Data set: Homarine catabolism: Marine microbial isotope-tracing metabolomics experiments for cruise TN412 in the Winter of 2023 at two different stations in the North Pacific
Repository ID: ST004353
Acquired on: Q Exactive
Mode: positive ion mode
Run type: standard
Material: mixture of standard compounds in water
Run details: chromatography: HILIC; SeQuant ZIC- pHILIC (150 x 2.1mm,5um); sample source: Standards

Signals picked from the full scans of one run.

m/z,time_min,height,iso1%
340.348,11.58,2.2e4,-
287.001,11.60,6.5e4,-
377.080,11.60,3.4e4,-
261.102,11.60,3.1e4,-
163.075,11.60,3.1e4,-
105.070,11.60,2.7e4,-
311.102,11.60,2.0e4,-
246.091,11.62,2.9e4,-
169.122,11.62,2.2e4,-
60.058,11.63,4.2e4,-
201.117,11.63,3.6e4,-
184.090,11.63,2.9e4,-
101.028,11.63,2.1e4,-
95.050,11.65,1.0e5,-
293.092,11.65,9.3e4,26
118.035,11.65,8.0e4,-
198.124,11.65,7.3e4,-
231.093,11.65,4.9e4,-
252.078,11.65,4.8e4,-
333.086,11.65,4.6e4,-
138.027,11.65,2.8e4,-
396.037,11.65,2.5e4,-
113.109,11.66,9.1e4,-
112.051,11.66,3.4e4,-
351.082,11.66,3.2e4,-
383.400,11.66,2.6e4,-
112.175,11.66,2.5e4,-
244.075,11.66,2.0e4,-
77.039,11.68,4.5e4,-
115.095,11.68,3.6e4,-
160.074,11.68,3.3e4,-
151.112,11.68,2.6e4,-
272.970,11.69,6.2e4,-
117.091,11.71,2.4e4,-
397.971,11.71,2.3e4,-
98.985,11.71,2.3e4,-
113.071,11.72,5.1e4,-
345.939,11.72,4.1e4,-
124.051,11.72,3.1e4,-
503.912,11.72,2.7e4,-
167.107,11.72,2.2e4,-
214.971,11.74,4.1e4,-
501.914,11.74,4.0e4,-
183.033,11.74,2.4e4,-
649.883,11.74,2.1e4,-
134.999,11.74,2.1e4,-
83.039,11.74,2.0e4,-
83.018,11.75,3.2e4,-
248.170,11.75,2.8e4,-
416.979,11.75,2.6e4,-
343.296,11.75,2.6e4,-
243.016,11.75,2.5e4,-
499.951,11.75,2.4e4,-
127.112,11.75,2.4e4,-
284.988,11.75,2.3e4,-
126.091,11.75,2.3e4,-
386.966,11.77,5.3e4,-
123.055,11.77,4.2e4,-
60.058,11.77,3.8e4,-
183.160,11.77,3.1e4,-
257.267,11.77,2.4e4,-
355.368,11.77,2.0e4,-
221.023,11.78,4.1e4,-
165.064,11.78,3.3e4,-
97.089,11.78,3.2e4,-
173.992,11.78,2.8e4,-
101.028,11.78,2.5e4,-
117.102,11.78,2.5e4,-
183.062,11.80,9.3e4,-
95.050,11.80,9.1e4,-
94.546,11.80,9.0e4,-
470.936,11.80,4.3e4,-
198.008,11.80,3.6e4,-
111.117,11.80,2.9e4,-
131.057,11.80,2.4e4,-
370.046,11.82,5.9e4,-
353.936,11.82,4.5e4,-
190.956,11.85,3.8e4,-
101.108,11.85,3.1e4,-
153.091,11.85,2.8e4,-
129.077,11.85,2.4e4,-
139.112,11.85,2.2e4,-
224.088,11.85,2.0e4,-
110.027,11.86,5.1e4,-
264.068,11.86,4.2e4,-
121.063,11.86,3.0e4,-
284.197,11.86,2.5e4,-
217.006,11.88,3.3e4,-
182.027,11.88,3.1e4,-
343.296,11.88,2.2e4,-
542.940,11.89,3.2e4,-
115.076,11.89,2.3e4,-
198.996,11.89,2.2e4,-
111.805,11.89,2.1e4,-
95.050,11.91,9.6e4,-
282.043,11.91,3.9e4,-
278.072,11.91,3.3e4,-
398.968,11.91,2.7e4,-
130.086,11.91,2.7e4,-
341.068,11.91,2.3e4,-
